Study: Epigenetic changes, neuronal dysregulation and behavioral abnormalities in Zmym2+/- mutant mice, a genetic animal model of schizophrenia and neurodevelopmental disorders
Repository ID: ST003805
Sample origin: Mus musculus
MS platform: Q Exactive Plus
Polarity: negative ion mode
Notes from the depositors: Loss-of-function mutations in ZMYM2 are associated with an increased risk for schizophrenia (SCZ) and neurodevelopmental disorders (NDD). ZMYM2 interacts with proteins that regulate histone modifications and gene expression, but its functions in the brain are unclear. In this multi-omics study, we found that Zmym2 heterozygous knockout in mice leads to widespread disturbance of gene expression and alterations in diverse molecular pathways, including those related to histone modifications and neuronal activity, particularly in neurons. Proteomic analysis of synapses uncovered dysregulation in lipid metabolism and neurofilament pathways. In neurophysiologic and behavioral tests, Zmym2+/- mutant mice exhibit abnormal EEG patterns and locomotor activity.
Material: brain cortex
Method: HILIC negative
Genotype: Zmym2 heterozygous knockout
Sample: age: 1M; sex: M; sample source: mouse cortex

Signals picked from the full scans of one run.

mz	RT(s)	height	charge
76.970	516	1.3e6	-
136.937	516	1.2e5	-
186.974	517	2.8e5	-
76.970	518	1.3e6	-
122.976	518	5.7e5	-
123.992	518	1.2e5	-
136.937	518	1.2e5	-
177.040	518	1.2e5	-
96.976	518	2.0e5	-
96.970	519	8.0e5	-
139.015	519	4.7e5	-
157.014	519	2.2e5	1
175.025	519	1.8e5	-
121.030	519	1.9e5	-
76.970	519	1.4e6	-
94.981	519	1.4e6	-
111.009	519	4.1e5	-
129.019	520	1.5e5	-
122.976	521	4.9e5	-
168.963	521	1.4e5	-
99.009	521	1.1e5	-
76.970	522	1.2e6	-
122.976	522	4.7e5	1
85.030	522	2.6e5	-
136.937	522	1.4e5	-
130.087	523	1.8e5	-
94.981	523	1.4e6	-
96.960	523	1.1e5	-
78.959	524	1.0e6	-
76.970	525	1.4e6	-
78.959	525	9.7e5	-
73.030	525	2.7e5	-
96.976	525	2.3e5	-
123.991	525	1.2e5	-
96.960	526	1.2e5	-
112.012	526	1.3e6	-
73.030	526	2.9e5	-
78.959	526	8.8e5	-
101.024	527	1.3e5	-
147.030	527	7.6e5	1
96.970	527	5.5e5	-
154.999	527	4.7e5	-
190.764	527	3.0e5	-
125.024	527	2.8e5	-
191.274	527	1.9e5	-
130.023	528	2.4e5	-
228.976	528	1.6e5	-
89.024	528	1.1e6	-
205.036	528	4.9e5	1
130.999	528	2.4e5	-
294.994	528	1.2e5	-
174.013	529	1.8e5	-
174.993	529	1.3e5	-
217.003	529	1.4e6	-
123.991	529	1.1e5	-
88.012	529	2.5e5	-
136.937	529	1.7e5	-
119.017	530	1.2e5	-
94.981	530	1.4e6	-
174.947	530	2.9e5	-
130.087	530	1.9e5	-
73.029	530	3.2e5	-
76.970	531	1.2e6	-
94.981	531	1.3e6	-
155.947	531	1.1e6	-
122.976	532	4.4e5	-
226.987	532	3.2e5	1
96.970	532	5.2e5	-
73.030	533	3.3e5	-
96.960	533	1.4e5	-
76.970	533	1.3e6	-
122.976	533	5.3e5	-
117.019	533	3.4e5	-
99.009	533	1.1e5	-
172.991	533	1.1e5	-
89.024	534	1.1e6	-
76.970	534	1.4e6	-
96.976	535	2.1e5	-
455.233	535	1.5e5	2
94.981	536	1.3e6	-
76.970	536	1.3e6	-
73.030	536	3.0e5	-
85.030	536	1.2e6	-
78.959	537	7.3e5	-
136.937	537	1.5e5	-
122.976	537	5.0e5	-
111.009	538	1.2e6	-
172.950	538	1.2e5	-
78.959	538	6.7e5	-
136.937	538	1.4e5	-
76.970	538	1.2e6	-
78.959	539	7.0e5	-
99.009	539	1.1e5	-
96.976	539	2.0e5	-
80.965	539	4.1e5	-
122.976	540	5.1e5	-
78.959	541	6.7e5	-
122.976	541	5.0e5	-
136.937	541	1.4e5	-
111.009	542	5.3e5	-
80.965	542	3.0e5	-
96.976	542	2.2e5	-
76.970	543	1.3e6	-
121.030	543	1.9e5	-
96.960	543	1.2e5	-
122.976	543	4.9e5	-
76.970	544	1.3e6	-
78.959	545	6.1e5	-
121.030	545	1.7e5	-
76.970	546	1.3e6	-
94.981	546	1.4e6	-
117.019	546	1.8e5	-
168.963	546	1.3e5	-
130.087	547	1.7e5	-
136.937	547	1.5e5	-
89.025	547	9.5e5	-
76.970	547	1.2e6	-
122.976	547	5.2e5	-
121.030	548	1.7e5	-
96.960	549	1.4e5	-
76.970	550	1.4e6	-
174.955	550	1.1e6	-
78.959	551	5.4e5	-
96.960	551	1.3e5	-
96.976	551	2.1e5	-
172.951	551	1.2e5	-
94.981	552	1.4e6	-
122.976	552	5.3e5	-
172.950	553	1.1e5	-
78.959	553	5.2e5	-
130.087	554	1.6e5	-
78.959	554	5.1e5	-
96.960	554	1.4e5	-
76.970	555	1.4e6	-
94.981	555	1.3e6	-
76.970	556	1.2e6	-
136.937	557	1.5e5	-
78.959	557	5.0e5	-
130.087	557	1.6e5	-
140.986	557	1.1e5	-
96.960	558	1.6e5	-
96.970	559	3.0e5	-
94.981	559	1.4e6	-
76.970	559	1.3e6	-
172.966	559	1.1e5	-
73.030	560	2.8e5	-
130.087	560	1.7e5	-
122.976	560	5.4e5	-
121.030	560	1.9e5	-
96.976	560	1.9e5	-
76.970	561	1.3e6	-
136.937	561	1.4e5	-
78.959	561	4.6e5	-
96.970	561	3.1e5	1
94.981	562	1.4e6	-
96.976	562	2.2e5	-
122.976	562	5.4e5	-
94.981	563	1.3e6	-
76.970	563	1.3e6	-
136.937	563	1.5e5	-
122.976	564	5.5e5	-
78.959	564	4.3e5	-
136.937	565	1.5e5	-
76.970	565	1.3e6	-
96.960	566	1.6e5	-
94.981	566	1.4e6	-
73.030	566	2.9e5	-
136.937	566	1.9e5	-
121.030	566	1.7e5	-
201.026	567	1.4e5	-
140.986	567	1.2e5	-
122.976	567	5.8e5	-
96.960	567	1.5e5	-
96.970	567	2.6e5	-
96.976	567	2.0e5	-
94.981	568	1.4e6	-
78.959	568	3.9e5	-
96.960	568	1.8e5	-
96.970	569	2.7e5	-
121.030	569	1.7e5	-
136.937	570	1.6e5	-
130.087	570	1.6e5	-
140.986	570	1.2e5	-
94.981	570	1.4e6	-
78.959	571	3.8e5	-
96.977	571	1.9e5	-
76.970	571	1.3e6	-
136.937	571	1.4e5	-
122.976	572	5.3e5	-
96.970	572	2.8e5	-
78.959	572	3.5e5	-
94.981	572	1.4e6	-
122.976	573	6.0e5	-
78.959	573	3.8e5	-
96.970	573	2.6e5	-
426.023	574	1.2e5	1
96.977	575	1.9e5	-
73.030	576	2.7e5	-
96.970	576	2.5e5	-
96.960	576	1.7e5	-
121.030	576	1.7e5	-
130.087	576	1.6e5	-
73.030	577	2.8e5	-
140.986	577	1.3e5	-
76.970	578	1.4e6	-
96.960	578	1.9e5	-
122.976	579	5.5e5	-
96.970	579	2.5e5	-
136.937	579	1.7e5	-
168.963	579	1.2e5	-
122.976	580	5.8e5	-
306.077	580	1.4e5	-
140.986	581	1.3e5	-
96.960	582	1.8e5	-
140.986	582	1.4e5	-
122.976	582	5.6e5	-
78.959	582	3.6e5	-
96.970	582	3.1e5	-
286.057	582	1.4e5	1
399.011	583	2.2e5	-
121.030	583	1.4e5	-
122.976	583	4.9e5	-
136.937	583	1.8e5	-
140.986	583	1.5e5	-
96.976	584	1.8e5	-
96.960	584	1.7e5	-
96.970	585	3.0e5	-
122.976	586	5.7e5	-
369.000	586	3.3e5	1
96.960	587	1.8e5	-
122.976	587	5.3e5	-
94.981	588	1.4e6	-
96.970	588	3.6e5	-
96.960	588	1.8e5	-
216.052	588	1.1e5	-
96.976	588	1.9e5	-
241.055	588	1.5e5	-
320.063	588	8.2e5	1
284.041	588	1.2e5	-
136.937	589	1.8e5	-
240.052	589	1.3e6	-
110.025	589	1.7e5	-
376.945	589	1.5e5	-
128.035	589	1.2e5	-
122.976	590	5.5e5	-
88.988	590	3.5e5	-
140.986	590	1.6e5	-
360.971	590	1.4e5	1
71.014	590	1.4e5	-
96.970	590	3.6e5	-
76.970	590	1.4e6	-
136.937	590	1.9e5	-
121.030	591	1.5e5	-
96.960	592	2.1e5	-
172.950	592	1.4e5	-
140.986	592	1.2e5	-
140.986	593	1.5e5	-
154.941	594	1.2e5	-
130.087	595	1.6e5	-
96.976	595	1.9e5	-
96.960	595	1.8e5	-
76.970	596	1.4e6	-
94.981	596	1.4e6	-
78.959	596	2.9e5	-
122.976	596	5.2e5	-
78.959	597	2.8e5	-
96.970	597	2.3e5	-
94.981	598	1.4e6	-
172.951	598	1.4e5	-
154.942	598	1.2e5	-
122.976	598	5.8e5	-
172.991	598	3.1e5	-
96.960	598	2.0e5	-
78.959	599	2.8e5	-
94.981	600	1.4e6	-
96.970	600	2.2e5	-
96.960	600	2.0e5	-
136.937	600	1.9e5	-
172.950	601	1.5e5	-
78.959	601	2.7e5	-
96.976	601	1.7e5	-
122.976	602	5.4e5	-
96.960	602	2.2e5	-
130.087	603	1.5e5	-
73.030	603	2.8e5	1
96.960	603	2.2e5	-
96.970	603	2.0e5	-
154.942	604	1.4e5	-
96.970	605	2.2e5	-
99.009	605	1.1e5	-
96.960	605	1.9e5	-
172.950	606	1.7e5	-
117.019	606	1.6e5	-
140.986	606	1.6e5	-
78.959	607	2.6e5	-
96.970	608	2.1e5	-
121.030	608	1.4e5	-
96.976	609	2.0e5	-
140.986	609	1.5e5	-
76.970	609	1.3e6	-
122.976	610	5.0e5	-
140.986	611	1.5e5	-
78.959	611	2.7e5	-
96.960	611	2.3e5	-
172.950	611	1.4e5	-
96.977	612	1.7e5	-
76.970	612	1.3e6	-
78.959	612	2.4e5	-
96.960	612	2.0e5	-
96.970	612	1.9e5	1
73.030	613	2.6e5	-
76.970	613	1.1e6	-
96.960	613	2.1e5	-
130.087	614	1.6e5	-
96.960	615	2.2e5	-
155.002	615	1.3e5	-
176.043	615	1.7e5	-
76.970	615	1.3e6	-
121.030	615	1.4e5	-
140.986	616	2.0e5	-
96.960	616	2.4e5	-
96.970	617	2.2e5	-
122.976	618	5.6e5	-
96.960	618	2.3e5	-
89.024	619	1.1e6	-
96.976	619	2.0e5	-
121.030	619	1.5e5	1
130.087	619	1.4e5	-
122.976	620	5.4e5	-
172.991	620	3.6e5	-
173.009	620	2.0e5	-
78.959	621	2.3e5	-
136.937	621	2.1e5	-
96.970	621	1.7e5	1
172.950	621	1.6e5	-
154.942	621	1.3e5	-
96.960	621	2.3e5	-
130.087	621	1.5e5	-
122.976	621	4.6e5	-
96.960	622	2.7e5	-
73.030	622	2.5e5	1
122.976	622	4.8e5	-
140.986	623	1.8e5	-
76.970	623	1.3e6	-
78.959	624	2.4e5	-
130.087	624	1.5e5	-
140.986	625	1.9e5	-
136.937	625	2.2e5	-
94.981	625	1.4e6	-
96.960	625	2.4e5	-
122.976	626	5.4e5	-
78.959	627	2.4e5	-
89.024	628	1.2e6	-
76.970	629	1.4e6	-
122.976	630	5.2e5	-
96.960	630	2.6e5	-
154.954	630	1.1e5	-
73.030	631	2.6e5	-
140.986	632	1.8e5	-
130.087	632	1.6e5	-
78.959	633	2.0e5	-
76.970	634	1.3e6	-
78.959	634	2.2e5	-
96.960	634	2.6e5	-
136.937	635	2.3e5	-
140.986	635	2.0e5	-
172.950	636	1.7e5	-
96.977	636	1.5e5	-
89.024	637	1.2e6	-
130.087	637	1.7e5	-
154.941	637	1.4e5	-
96.960	637	2.6e5	-
96.970	637	1.7e5	-
155.002	637	1.2e5	-
76.970	637	1.4e6	-
78.959	638	2.1e5	-
122.976	639	5.2e5	1
140.986	639	2.0e5	-
78.959	640	2.2e5	-
96.970	641	1.5e5	-
96.960	641	2.7e5	-
94.981	641	1.3e6	-
172.964	641	1.6e5	-
122.976	641	4.8e5	-
96.970	642	1.6e5	1
76.970	643	1.3e6	-
76.970	644	1.3e6	-
136.937	644	2.2e5	-
122.976	644	4.5e5	-
172.950	645	1.7e5	-
96.960	645	2.8e5	-
130.087	646	1.3e5	-
96.970	646	1.7e5	-
122.976	646	4.6e5	-
116.929	646	1.6e5	-
78.959	646	2.2e5	-
130.087	647	1.5e5	-
96.977	647	1.4e5	-
96.960	647	2.7e5	-
122.976	649	4.6e5	-
